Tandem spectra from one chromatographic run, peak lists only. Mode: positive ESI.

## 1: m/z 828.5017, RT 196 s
- major (over 40%): 89.0586	133.0848	177.1103	811.4942
- moderate (10 to 40%): 117.0933	175.0950	219.0479	223.2000	245.8965	367.1615	493.9838	693.9500	812.4888	825.9489

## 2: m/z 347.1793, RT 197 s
- major (over 40%): 347.1812
- moderate (10 to 40%): 129.0473	155.0132	187.1335	193.9446	215.1002	233.8956	252.9096	286.7539	292.8683	306.9038	314.0576	329.1741	345.1897

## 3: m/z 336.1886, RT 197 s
- major (over 40%): 126.0980	133.0862	145.0193	197.0760	201.0589	221.0693	233.9153
- moderate (10 to 40%): 89.0591	132.0734	168.0742	251.0728	267.9157	274.9112	299.8048

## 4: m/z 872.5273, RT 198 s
- major (over 40%): 133.0848
- moderate (10 to 40%): 175.0941	177.1143	179.1221	185.1176	444.8186	485.2795	538.7628	625.2182	726.2033	772.0566	772.8447	855.5053	856.5334

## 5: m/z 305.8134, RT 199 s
- major (over 40%): 277.0904	305.8167
- moderate (10 to 40%): 207.0541	233.0765	251.0766
- minor (up to 10%): 133.0823	160.0533	161.0632	219.1116	247.0951	249.1062	279.0994	284.1343	286.9042

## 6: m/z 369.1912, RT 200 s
- major (over 40%): 103.0748	117.0866	133.0902	166.0912	193.0642	252.9631	253.0887	283.1662	287.1477	296.8284	309.2033	319.1715	366.6965	367.1947

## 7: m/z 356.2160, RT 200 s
- major (over 40%): 103.0751	133.0883	177.1127
- moderate (10 to 40%): 89.0618	103.0960	104.0804	131.0710	147.1015	155.0955	181.0515	215.8952	239.1458	269.9229	283.8951

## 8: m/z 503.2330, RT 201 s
- major (over 40%): 480.2383	480.7404
- moderate (10 to 40%): 189.0444	233.0695	251.0791	277.0978	303.1101	458.2227	469.2472	469.7583	470.2465	472.2613	481.2392
- minor (up to 10%): 241.1007

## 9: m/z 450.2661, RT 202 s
- major (over 40%): 89.0594	133.0845	134.0892	177.1130
- moderate (10 to 40%): 102.0698	139.0493	177.2243	178.1175	189.0406	221.1345	239.1470	243.1451	265.1689	412.8030

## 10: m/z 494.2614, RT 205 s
- major (over 40%): 89.0600	133.0855	177.1120
- moderate (10 to 40%): 199.1245	221.1394	283.1715
- minor (up to 10%): 124.0796	131.0710	134.0882	175.0948	239.1477	243.1491	265.1621	491.7614

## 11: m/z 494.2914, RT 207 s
- major (over 40%): 89.0588	133.0849	177.1115
- moderate (10 to 40%): 221.1375
- minor (up to 10%): 117.0924	131.0682	134.0883	178.1154	199.1257	239.1458	265.1631	283.1748	415.2554	494.2899

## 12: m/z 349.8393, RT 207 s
- major (over 40%): 189.0438	349.8406
- moderate (10 to 40%): 137.0611	196.0813	233.0720	240.1109	251.0773	277.0960	303.1149	321.1188	321.8328	328.1630	330.8844	348.1500

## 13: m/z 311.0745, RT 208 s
- major (over 40%): 156.0764	158.0048	296.9000
- moderate (10 to 40%): 92.0487	136.9554	154.0586	156.0130	162.9901	192.0555	199.0910	218.0929	232.0939	258.8947	272.8890

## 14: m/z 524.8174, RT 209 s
- major (over 40%): 89.0589	133.0852	177.1126
- moderate (10 to 40%): 131.0688	144.0762	188.1010	221.1389	283.1726	327.2000
- minor (up to 10%): 134.0882	265.1537	353.2154	435.2269	524.8220

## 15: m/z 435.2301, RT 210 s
- major (over 40%): 435.2358
- moderate (10 to 40%): 103.0745	375.8904
- minor (up to 10%): 166.0937	177.1138	181.0405	192.1077	311.8231	350.1678	351.9763	414.8707	432.2336	432.7293	433.3185

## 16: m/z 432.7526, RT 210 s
- major (over 40%): 89.0591	89.0808	133.0866	147.0980	218.0940	263.0701	338.8229	353.2145	385.1491	411.9247	424.2413	430.2767
- moderate (10 to 40%): 420.1376	422.7839

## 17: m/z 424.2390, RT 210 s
- major (over 40%): 89.0587	103.0755	133.0839	147.1024	407.8466	409.1868
- moderate (10 to 40%): 101.0600	104.0793	178.1166	218.0911	312.8859	315.1606	320.8724	351.2052

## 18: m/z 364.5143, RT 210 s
- major (over 40%): 89.0583	133.0855	168.1067	177.1154
- moderate (10 to 40%): 131.0785	134.0939	155.0953	161.0824	195.1185	207.0492	218.1001	317.1478	325.8899	328.1653

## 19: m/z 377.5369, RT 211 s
- major (over 40%): 89.0591	133.0840	177.1073	189.0400	233.0686	277.0907	347.1440
- moderate (10 to 40%): 137.0642	174.0736	208.0570	251.0770	285.1644	341.9154	354.8838

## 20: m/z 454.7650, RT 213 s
- major (over 40%): 89.0599	103.0752	133.0865	133.1127	191.1249	276.1553	283.1621	303.0360	305.3257	312.8408	342.8502	356.1454	360.8669	446.2627

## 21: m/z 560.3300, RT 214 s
- major (over 40%): 133.0857	177.1102
- moderate (10 to 40%): 89.0593	131.0705	199.1237	221.1358	283.1744	560.3315
- minor (up to 10%): 107.0679	117.0933	134.0891	155.0973	239.1442	243.1499

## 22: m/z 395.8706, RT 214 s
- major (over 40%): 89.0591	133.0850	177.1134
- moderate (10 to 40%): 155.0964	166.0878	283.1768	327.2028	349.1825	393.8706	394.2033
- minor (up to 10%): 107.0705	124.0799	131.0680	188.1018

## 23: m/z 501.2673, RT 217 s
- major (over 40%): 133.0816	283.1724	438.8117	441.1561	442.1542	498.2628	498.7659	499.2994
- moderate (10 to 40%): 103.0745	253.1648	261.1522	469.2712	490.8306	498.4802

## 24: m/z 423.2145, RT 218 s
- major (over 40%): 133.0854	177.1110
- moderate (10 to 40%): 89.0600	146.0955	178.1160	199.1244	221.1395	327.2053
- minor (up to 10%): 87.0414	131.0712	142.0909	164.1033	239.1480	265.1642

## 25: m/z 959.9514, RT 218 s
- major (over 40%): 959.9613
- moderate (10 to 40%): 450.1118	525.3783	617.3792	646.6709	667.6948	715.2894	741.6865	780.1746	799.3438	836.1796	862.2258	951.9875
- minor (up to 10%): 378.0768

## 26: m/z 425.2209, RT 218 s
- major (over 40%): 89.0591	133.0847	177.1110
- moderate (10 to 40%): 102.0661	144.0736	199.1240	221.1397	283.1743
- minor (up to 10%): 124.0800	131.0695	134.0894	155.1003	188.1012	327.2063

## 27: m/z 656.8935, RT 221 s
- major (over 40%): 133.0836	177.1122	655.3914
- moderate (10 to 40%): 117.0900	131.0660	134.0870	175.0967	221.1534	287.1454	327.2021	331.1693	613.3700	654.3137	655.3456

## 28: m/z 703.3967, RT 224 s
- major (over 40%): 133.0848	177.1100
- moderate (10 to 40%): 88.0452	175.0989	221.1373	276.1463	283.1713	371.2248	514.8077	655.3419	686.5229	700.4223	701.3995	703.4044

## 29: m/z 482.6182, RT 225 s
- major (over 40%): 89.0589	133.0849	177.1106	221.1373
- moderate (10 to 40%): 124.0789	155.0976	199.1243	265.1623	283.1729
- minor (up to 10%): 117.0888	146.0922	188.1013	239.1483	327.2002

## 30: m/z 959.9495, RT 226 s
- major (over 40%): 165.0517	177.0442	178.0616	390.8553	391.9268	425.1160	455.2739	460.1948	470.7589	772.7291	789.9944	795.1569	821.6169	849.6127

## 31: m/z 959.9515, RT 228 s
- major (over 40%): 157.0877	163.0748	209.0791	246.9141	306.1717	596.7730	634.0006	679.7104	713.6870	784.7084	788.6473	842.1555	861.1312	891.5696

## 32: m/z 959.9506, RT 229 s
- major (over 40%): 104.1022	173.0576	439.1413	525.4301	632.7104	642.3208	712.7005	756.6902	797.6944	803.2245	806.6382	841.8445	842.2131	956.3953

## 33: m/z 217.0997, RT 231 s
- major (over 40%): 217.1029
- minor (up to 10%): 199.1327

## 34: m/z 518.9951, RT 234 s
- major (over 40%): 498.4871	507.4907
- moderate (10 to 40%): 89.0588	117.0916	133.0872	166.0797	177.1125	243.0260	343.8116	365.8510	448.8171	469.3211	499.4893	500.5237

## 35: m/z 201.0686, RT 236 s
- major (over 40%): 201.0715
- minor (up to 10%): 140.1326	154.1320	158.9744	159.9659	161.0783	165.0060	166.9249	166.9854	183.1007	184.9647	194.9892

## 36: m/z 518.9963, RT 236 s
- major (over 40%): 498.4937	507.4965
- moderate (10 to 40%): 166.0658	189.0449	233.0681	235.0981	251.0781	335.0951	342.3546	404.1798	493.8926	499.0048	507.9910	512.6259

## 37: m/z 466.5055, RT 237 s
- major (over 40%): 133.0853	177.1133
- moderate (10 to 40%): 89.0603	103.0701	146.0914	168.1061	186.1168	265.1654	283.1703	327.1979	328.1982	368.8824	451.5018	464.8743

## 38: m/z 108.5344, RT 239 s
- major (over 40%): 88.0205	96.0092
- moderate (10 to 40%): 91.0461	91.0835

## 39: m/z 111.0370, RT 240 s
- major (over 40%): 87.0042	88.0217
- moderate (10 to 40%): 89.0909

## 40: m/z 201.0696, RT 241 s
- major (over 40%): 201.0722
- moderate (10 to 40%): 100.9906	106.0331	146.9556	162.0019	182.1182
- minor (up to 10%): 183.9799

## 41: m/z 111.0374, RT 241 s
- major (over 40%): 88.0231	91.0254	97.0287
- moderate (10 to 40%): 74.9334	79.0174	92.9407	96.0090	99.0119	100.0315

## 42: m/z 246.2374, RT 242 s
- major (over 40%): 246.2401
- moderate (10 to 40%): 117.0908	133.9681
- minor (up to 10%): 210.9480	230.1298

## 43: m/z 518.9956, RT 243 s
- major (over 40%): 163.0773	498.4912	507.4987
- moderate (10 to 40%): 103.0749	209.0195	360.8630	375.8205	449.8156	472.7927	480.4782	508.4764	511.0207	511.4756	516.8821

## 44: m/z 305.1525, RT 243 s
- major (over 40%): 305.1551
- moderate (10 to 40%): 157.0513	288.9444	303.1155
- minor (up to 10%): 202.1013

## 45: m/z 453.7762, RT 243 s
- major (over 40%): 133.0852	177.1080	283.1626	288.9088	306.8409	382.3236	415.8352	451.2663
- moderate (10 to 40%): 211.9561	314.8390	316.1831	405.1687	412.0215	451.8099

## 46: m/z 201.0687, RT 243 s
- major (over 40%): 201.0762
- moderate (10 to 40%): 200.2118	200.2280	201.0470

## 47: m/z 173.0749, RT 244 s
- major (over 40%): 173.0753
- moderate (10 to 40%): 172.5751	172.9669

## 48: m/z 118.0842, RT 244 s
- major (over 40%): 118.0863
- moderate (10 to 40%): 100.9912	106.4945

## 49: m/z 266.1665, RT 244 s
- major (over 40%): 196.1001	203.0557	205.1244	212.9148	248.9673
- moderate (10 to 40%): 187.0536	248.9382

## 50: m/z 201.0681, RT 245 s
- major (over 40%): 174.9851	177.9755	184.9586
- moderate (10 to 40%): 81.0662

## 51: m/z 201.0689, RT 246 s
- major (over 40%): 140.9527	146.9601	159.9702	178.9764

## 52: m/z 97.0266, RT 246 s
- major (over 40%): 97.0079
- moderate (10 to 40%): 97.5133

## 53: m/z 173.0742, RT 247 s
- major (over 40%): 173.0757
- moderate (10 to 40%): 130.0594	133.9784	153.9458	155.1256	163.9586
- minor (up to 10%): 156.9651

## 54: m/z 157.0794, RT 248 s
- major (over 40%): 84.9574	133.9723	143.9561	151.9900

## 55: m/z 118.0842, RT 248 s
- major (over 40%): 118.0844
- moderate (10 to 40%): 100.0744

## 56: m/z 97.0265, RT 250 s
- major (over 40%): 78.0018	86.0069

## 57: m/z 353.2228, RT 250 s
- major (over 40%): 330.8934	353.2269
- moderate (10 to 40%): 101.0587	103.0747	200.9267	240.9225	306.8767	306.8952	331.9065	333.8745	342.9671	343.2691	344.8738	351.1894

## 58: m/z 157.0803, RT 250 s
- major (over 40%): 157.0811
- moderate (10 to 40%): 84.9593	137.9803
- minor (up to 10%): 123.9679

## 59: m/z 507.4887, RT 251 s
- major (over 40%): 133.0844	409.4660	459.1875	498.4958
- moderate (10 to 40%): 102.0663	111.0573	177.1118	246.9243	330.9828	350.1841	377.8861	388.8199	395.7873	447.2310

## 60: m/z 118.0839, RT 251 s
- major (over 40%): 118.0853
- moderate (10 to 40%): 84.9633

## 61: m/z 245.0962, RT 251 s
- major (over 40%): 245.0975
- moderate (10 to 40%): 115.9585	133.1002
- minor (up to 10%): 223.0443

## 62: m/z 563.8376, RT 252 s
- major (over 40%): 103.0762
- moderate (10 to 40%): 133.0890	147.1033	161.1158	304.1565	334.8383	342.8162	352.8705	355.1957	389.9754	419.2066	472.8279	485.0828	498.3980

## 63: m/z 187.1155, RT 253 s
- major (over 40%): 134.9408	152.9513	170.9590
- moderate (10 to 40%): 115.0935

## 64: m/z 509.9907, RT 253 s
- major (over 40%): 177.1117	507.4985
- moderate (10 to 40%): 76.9690	139.0906	147.1027	224.1395	229.9269	308.9080	383.2205	442.4744	446.2872	498.4911	507.4486	507.9925

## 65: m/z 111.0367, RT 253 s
- major (over 40%): 88.0239	99.0136

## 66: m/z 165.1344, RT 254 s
- major (over 40%): 138.1268
- moderate (10 to 40%): 79.0394	96.0798	106.0385	111.1141	149.0600	165.1383

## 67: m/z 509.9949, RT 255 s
- major (over 40%): 507.4950
- moderate (10 to 40%): 230.1290	239.1320	292.9070	312.9688	354.9041	404.4924	428.1486	429.1304	469.8650	498.4923	499.4911	507.5421	507.9882

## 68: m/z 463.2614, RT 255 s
- major (over 40%): 463.2673
- moderate (10 to 40%): 117.0883	147.1001	177.1144	231.1550	265.1548	322.3844	350.8756	374.8197	410.8474	414.8783	446.8571	460.2564	461.2930

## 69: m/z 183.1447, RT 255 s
- major (over 40%): 138.1265	183.1476
- moderate (10 to 40%): 111.1167	113.9643	131.9777	141.9296	156.1389	159.9692	162.0027	165.1113	165.1380	166.1450
- minor (up to 10%): 141.9583

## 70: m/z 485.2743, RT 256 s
- major (over 40%): 103.0756	117.0929	135.0989	153.0929	181.1113	286.8244	314.8506	354.0231	358.8090	450.2357	467.3362	482.2653	482.8232	483.2451

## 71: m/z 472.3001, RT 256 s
- major (over 40%): 103.0750	129.0933	147.1016	158.0930	180.1054	227.0594	245.0705	253.1617	263.0778	301.0901	323.9077	351.1866	368.0389	402.7989

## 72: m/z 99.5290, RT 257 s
- major (over 40%): 79.0207	88.0245	97.0294

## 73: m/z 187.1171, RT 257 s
- major (over 40%): 106.0242	151.9798	152.9511	168.9499	170.9584

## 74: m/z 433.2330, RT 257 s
- major (over 40%): 125.0956	245.1352	380.9040	415.2321
- moderate (10 to 40%): 136.0656	189.1123	227.1226	278.1245	287.1000	341.2185	373.2620	389.2539	391.2395	431.2664

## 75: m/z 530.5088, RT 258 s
- major (over 40%): 103.0741	104.0863	133.0862	207.1439	216.1351	375.1971	397.9940	463.8284	507.4980	507.7997	524.8293	527.8322
- moderate (10 to 40%): 87.0434	528.2989

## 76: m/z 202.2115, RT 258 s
- major (over 40%): 119.9511	177.9509	184.2099	184.9685
- moderate (10 to 40%): 143.9945	163.0171

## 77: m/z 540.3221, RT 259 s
- major (over 40%): 103.0737	147.1004
- moderate (10 to 40%): 148.1056	148.1831	177.0281	177.1136	199.0939	201.1058	202.1191	218.1154	253.9220	351.1870	367.2231	391.3788

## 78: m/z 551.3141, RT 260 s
- major (over 40%): 551.3204
- moderate (10 to 40%): 103.0745	147.1007	265.1656
- minor (up to 10%): 117.0907	221.1370	244.9190	431.7532	441.3380	456.9193	482.7498	518.9904	548.8489	549.7724

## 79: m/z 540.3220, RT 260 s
- major (over 40%): 103.0750	117.0866	133.0871	147.1007	254.0390	507.5111	508.0085	516.5052	519.0278
- moderate (10 to 40%): 107.0794	206.1323	361.3116	395.4841	509.9019

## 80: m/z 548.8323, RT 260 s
- major (over 40%): 103.0758	147.1086	177.1092	546.3343	548.8400
- moderate (10 to 40%): 89.0595	129.0901	134.0880	306.8313	370.0928	473.6616	504.8278	546.9824	547.3011

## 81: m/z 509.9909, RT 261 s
- major (over 40%): 498.4905	507.5000
- moderate (10 to 40%): 104.0844	133.0857	221.1377	262.9746	302.9550	353.1460	374.8192	400.7855	452.7762	479.2782	489.9584	508.0005

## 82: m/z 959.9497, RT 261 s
- major (over 40%): 97.1012	277.1384	318.0500	361.7259	366.2957	397.2273	468.0876	579.1980	584.8246	730.2921	739.5062	802.5666	869.8289	882.9244

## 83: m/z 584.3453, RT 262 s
- major (over 40%): 103.0740
- moderate (10 to 40%): 87.0452	102.0653	147.1001	161.1140	163.1245	177.1122	212.1360	277.1671	285.8551	300.8064	313.1847	530.7675	530.8110

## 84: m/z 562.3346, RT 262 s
- major (over 40%): 89.0572	103.0767	117.0891	175.0975	180.1025	256.1636	293.1362	311.9061	323.3745	361.1896	439.7746	467.8127	474.3265	509.7987

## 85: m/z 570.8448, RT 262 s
- major (over 40%): 103.0776	131.0721	147.0999	177.1185	255.9325	271.9248	311.0572	393.2208	427.8322	453.2051	507.3655	527.8909	552.8061	557.9725

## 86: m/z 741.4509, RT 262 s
- major (over 40%): 741.4595
- moderate (10 to 40%): 193.0839	366.7870	586.3970	707.3875	711.6908	735.3424
- minor (up to 10%): 280.1391	455.8015	521.0758	522.3001	571.7484	597.2638	727.7249

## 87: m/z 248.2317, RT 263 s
- major (over 40%): 248.2357
- minor (up to 10%): 91.0544	156.1730	156.1962	215.0679	221.9247	231.9245

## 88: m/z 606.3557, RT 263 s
- major (over 40%): 103.0751	147.1001
- moderate (10 to 40%): 87.0416	89.0582	133.0919	134.0865	178.1134	237.1189	239.1452	271.9859	277.1272	283.1680	368.8693	589.2821

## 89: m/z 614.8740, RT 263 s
- major (over 40%): 103.0780	333.3615
- moderate (10 to 40%): 147.0995	191.1280	192.1328	259.1526	277.9996	331.8492	428.8392	457.8031	463.3819	493.4704	496.9279	553.3017

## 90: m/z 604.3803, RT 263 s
- major (over 40%): 87.0467	103.0758	147.1072	161.1197	176.1396	177.1127	205.1415	522.8660	601.3901	602.3625
- moderate (10 to 40%): 133.0852	165.1126	276.1539	497.8058

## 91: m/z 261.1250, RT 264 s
- major (over 40%): 261.1286
- moderate (10 to 40%): 197.9258
- minor (up to 10%): 121.1062	133.0605	185.9092	199.9835	213.9337	233.9009	249.9427	250.9702

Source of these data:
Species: Homo sapiens
MS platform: maXis
Preparation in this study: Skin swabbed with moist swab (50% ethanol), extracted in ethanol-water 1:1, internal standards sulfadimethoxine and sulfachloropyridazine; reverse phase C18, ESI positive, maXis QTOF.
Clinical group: healthy
Method: C18 reverse phase, ESI positive, maXis
Extract: ethanol-water 1:1
Material: facial skin swab
Title: Shiseido skin samples
